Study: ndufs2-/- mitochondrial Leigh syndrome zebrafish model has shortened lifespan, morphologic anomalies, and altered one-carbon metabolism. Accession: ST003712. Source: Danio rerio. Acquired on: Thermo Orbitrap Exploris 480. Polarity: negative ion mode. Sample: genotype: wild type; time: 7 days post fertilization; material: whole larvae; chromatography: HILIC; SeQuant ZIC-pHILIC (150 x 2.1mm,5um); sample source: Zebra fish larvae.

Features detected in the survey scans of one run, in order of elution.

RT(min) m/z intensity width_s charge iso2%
7.36 228.040 2.3e5 11 - -
7.36 562.767 2.3e5 9 - -
7.36 222.135 2.2e5 14 - -
7.36 319.127 2.0e5 6 - -
7.36 166.072 2.0e5 10 - -
7.36 272.074 1.7e5 6 - -
7.36 189.077 1.3e5 6 - -
7.39 347.085 8.2e5 7 - -
7.39 175.062 7.7e5 9 - -
7.39 226.013 7.5e5 11 - -
7.39 163.025 7.1e5 11 - -
7.39 246.948 6.2e5 6 - -
7.39 320.073 5.7e5 9 - -
7.39 225.089 5.0e5 14 - -
7.39 248.946 3.7e5 9 - -
7.39 245.115 3.6e5 13 - -
7.39 733.336 3.6e5 14 - -
7.39 120.067 3.3e5 9 - -
7.39 131.047 2.9e5 9 - -
7.39 103.004 2.9e5 9 - -
7.39 238.094 2.0e5 10 - -
7.39 214.040 1.4e5 6 - -
7.41 336.047 2.0e6 7 1 -
7.41 166.014 1.6e6 9 1 -
7.41 156.044 1.5e6 17 - -
7.41 261.132 1.4e6 9 - -
7.41 210.983 1.2e6 9 - -
7.41 189.088 1.2e6 7 - -
7.41 165.006 9.7e5 7 - -
7.41 559.248 7.0e5 9 - -
7.41 299.102 5.7e5 10 - -
7.41 112.988 5.4e5 10 - -
7.41 191.068 3.7e5 9 - -
7.41 821.388 3.6e5 7 - -
7.41 392.202 3.5e5 7 - -
7.41 203.995 3.2e5 16 - -
7.41 190.018 3.2e5 11 - -
7.41 209.990 2.7e5 6 - -
7.41 88.042 2.6e5 9 - -
7.41 411.128 2.2e5 9 - -
7.41 1084.530 2.1e5 6 - -
7.41 204.995 1.8e5 6 - -
7.41 374.060 1.7e5 6 - -
7.44 387.166 2.1e6 7 1 -
7.44 690.318 1.5e6 9 1 22
7.44 216.037 1.3e6 17 - -
7.44 323.080 1.2e6 7 - -
7.44 303.059 9.6e5 4 - -
7.44 264.090 9.5e5 9 - -
7.44 124.016 8.4e5 9 - -
7.44 413.072 7.1e5 7 - -
7.44 299.106 6.3e5 9 - -
7.44 375.112 3.4e5 10 - -
7.44 230.017 2.7e5 7 - -
7.44 89.038 2.0e5 9 - -
7.44 263.094 1.7e5 7 - -
7.44 241.181 1.6e5 59 - -
7.46 310.126 1.4e6 13 1 -
7.46 224.980 8.3e5 13 - -
7.46 239.115 7.1e5 10 - -
7.46 424.125 5.5e5 4 - -
7.46 554.212 4.2e5 7 - -
7.46 226.778 3.5e5 9 - -
7.46 97.029 2.8e5 9 - -
7.46 226.977 2.7e5 9 - -
7.46 173.082 2.6e5 10 - -
7.48 346.083 1.5e6 6 - -
7.48 294.070 9.2e5 9 - -
7.48 450.077 8.7e5 10 - -
7.48 357.032 7.7e5 13 - -
7.48 279.005 7.4e5 10 - -
7.48 131.060 5.3e5 10 - -
7.48 373.006 2.6e5 9 - -
7.48 733.838 2.5e5 11 - -
7.51 80.965 6.6e5 11 - -
7.51 125.025 6.3e5 14 - -
7.51 92.928 5.6e5 9 - -
7.51 167.017 4.3e5 11 - -
7.51 376.137 4.3e5 10 - -
7.51 311.296 3.3e5 19 - -
7.51 330.101 3.1e5 9 - -
7.53 346.066 1.1e6 11 - -
7.53 425.076 7.8e5 10 - -
7.53 170.022 7.5e5 6 - -
7.53 460.160 6.6e5 6 - -
7.53 371.085 6.5e5 11 - -
7.53 158.041 4.8e5 17 - -
7.53 212.021 4.5e5 7 - -
7.53 108.902 3.7e5 13 - -
7.53 293.076 3.3e5 9 - -
7.53 197.808 3.1e5 13 - -
7.53 151.464 2.1e5 10 - -
7.56 87.009 1.7e6 10 - -
7.56 140.012 1.5e6 9 - -
7.56 85.030 1.2e6 10 - -
7.56 179.035 9.3e5 7 - -
7.56 214.014 7.6e5 9 - -
7.56 137.036 6.8e5 13 - -
7.56 110.976 6.7e5 10 - -
7.56 94.925 6.3e5 10 - -
7.56 276.989 6.0e5 10 - -
7.56 203.262 6.0e5 7 - -
7.56 263.012 5.9e5 9 - -
7.56 808.382 5.7e5 11 2 -
7.56 83.050 5.7e5 10 - -
7.56 126.033 5.5e5 10 - -
7.56 93.046 3.7e5 6 - -
7.56 96.022 2.7e5 13 - -
7.58 109.030 2.1e6 9 - -
7.58 239.033 2.1e6 9 - -
7.58 261.015 2.0e6 9 - -
7.58 145.051 1.9e6 10 - -
7.58 274.070 1.7e6 7 - -
7.58 201.041 1.0e6 17 - -
7.58 236.078 9.8e5 10 - -
7.58 169.015 9.4e5 17 - -
7.58 227.202 8.5e5 520 - -
7.58 173.046 7.8e5 13 - -
7.58 123.009 7.7e5 13 - -
7.58 141.056 7.3e5 10 - -
7.58 241.030 6.1e5 11 - -
7.58 407.120 5.9e5 10 - -
7.58 92.928 5.6e5 6 - -
7.58 139.040 5.5e5 7 - -
7.58 249.059 5.2e5 11 - -
7.58 131.035 4.7e5 14 - -
7.58 285.060 4.1e5 10 - -
7.58 157.051 3.9e5 11 - -
7.58 190.039 3.8e5 10 - -
7.58 274.178 3.6e5 13 - -
7.58 658.795 3.1e5 11 - -
7.58 285.272 3.0e5 67 - -
7.60 251.055 1.4e6 10 - -
7.60 167.035 1.4e6 13 - -
7.60 229.053 1.3e6 13 - -
7.60 95.014 1.3e6 10 - -
7.60 527.054 1.2e6 11 - -
7.60 226.777 8.1e5 10 - -
7.60 87.045 7.5e5 10 - -
7.60 139.004 7.0e5 11 - -
7.60 115.004 6.9e5 13 - -
7.60 327.037 6.1e5 11 - -
7.60 152.012 5.2e5 10 - -
7.60 350.053 5.2e5 9 - -
7.60 141.020 5.0e5 10 - -
7.63 874.408 7.6e5 4 1 -
7.63 435.112 7.5e5 8 - -
7.63 938.455 6.8e5 20 2 -
7.63 630.122 6.1e5 7 - -
7.63 187.025 5.2e5 13 - -
7.63 130.958 5.0e5 11 - -
7.63 183.030 4.8e5 19 - -
7.63 1059.045 4.7e5 31 2 -
7.63 96.977 4.6e5 27 - -
7.63 116.973 2.7e5 10 - -
7.65 307.031 1.9e6 20 - -
7.65 328.072 1.2e6 10 - -
7.65 181.966 1.2e6 14 - -
7.65 303.052 1.2e6 10 - -
7.65 203.093 6.5e5 7 - -
7.65 273.000 5.6e5 11 - -
7.65 626.063 5.2e5 7 - -
7.65 197.940 5.2e5 9 - -
7.65 290.089 5.1e5 9 - -
7.65 537.008 4.7e5 10 - -
7.65 306.034 4.6e5 24 - -
7.65 880.152 3.6e5 7 - -
7.65 228.057 3.4e5 7 - -
7.65 1005.166 2.5e5 6 - -
7.67 874.097 2.0e6 7 1 -
7.67 749.082 1.8e6 7 - -
7.67 288.121 1.8e6 10 1 -
7.67 286.979 1.7e6 16 - -
7.67 521.034 5.7e5 11 - -
7.67 125.005 5.5e5 13 - -
7.67 751.078 4.6e5 7 - -
7.67 505.107 4.4e5 9 - -
7.67 199.025 3.7e5 6 - -
7.67 303.090 3.1e5 7 - -
7.67 787.038 2.8e5 10 - -
7.67 136.892 2.7e5 17 - -
7.67 257.239 1.7e5 10 - -
7.67 176.981 1.4e5 13 - -
7.70 624.067 1.7e6 9 - -
7.70 433.114 1.6e6 10 1 -
7.70 124.009 1.5e6 6 - -
7.70 125.007 1.2e6 10 - -
7.70 999.112 1.1e6 6 - -
7.70 126.012 9.3e5 11 - -
7.70 134.895 6.3e5 19 - -
7.70 413.135 6.2e5 9 - -
7.70 1124.127 5.2e5 6 1 -
7.70 124.011 3.5e5 7 - -
7.70 124.010 3.5e5 6 - -
7.70 168.990 1.6e5 43 - -
7.72 207.067 7.6e5 9 - -
7.72 403.070 5.8e5 17 - -
7.72 771.064 4.3e5 9 - -
7.72 896.079 3.3e5 9 - -
7.72 407.101 3.3e5 10 - -
